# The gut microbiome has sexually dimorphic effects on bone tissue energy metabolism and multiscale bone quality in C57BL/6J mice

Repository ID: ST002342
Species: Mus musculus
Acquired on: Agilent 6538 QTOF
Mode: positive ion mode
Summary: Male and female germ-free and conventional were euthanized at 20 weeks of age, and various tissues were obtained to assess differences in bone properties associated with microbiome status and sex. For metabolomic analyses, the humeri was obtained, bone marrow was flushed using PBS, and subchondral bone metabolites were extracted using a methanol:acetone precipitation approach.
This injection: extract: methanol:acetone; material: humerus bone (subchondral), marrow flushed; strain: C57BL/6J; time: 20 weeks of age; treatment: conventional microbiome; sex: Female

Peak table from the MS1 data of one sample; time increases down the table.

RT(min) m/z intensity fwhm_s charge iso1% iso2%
24.14 133.956 2.6e3 23 - - -
24.16 1074.742 2.2e3 11 - - -
24.20 453.164 2.1e3 12 - - -
24.23 556.856 6.0e3 30 - - -
24.23 106.952 2.2e3 12 - - -
24.23 898.785 2.0e3 8 - - -
24.25 245.133 2.2e3 10 - - -
24.25 217.077 2.1e3 26 - - -
24.32 268.257 2.0e3 7 - - -
24.32 104.012 1.8e3 10 - - -
24.41 111.088 3.4e3 20 - - -
24.43 213.139 2.2e3 12 - - -
24.43 907.820 2.0e3 14 - - -
24.50 870.777 1.8e3 10 - - -
24.50 678.892 1.8e3 5 - - -
24.57 567.882 2.1e3 16 - - -
24.57 106.952 2.0e3 12 - - -
24.59 133.956 2.1e3 12 - - -
24.59 814.864 1.8e3 18 - - -
24.61 269.991 2.2e3 25 - - -
24.61 703.865 1.6e3 10 - - -
24.64 771.845 2.6e3 11 - - -
24.64 171.182 2.2e3 22 - - -
24.66 556.848 4.6e3 16 - - -
24.73 349.176 2.0e3 14 - - -
24.73 650.843 1.5e3 8 - - -
24.75 284.907 1.7e3 10 - - -
24.77 231.058 2.6e3 18 - - -
24.77 226.210 2.4e3 12 - - -
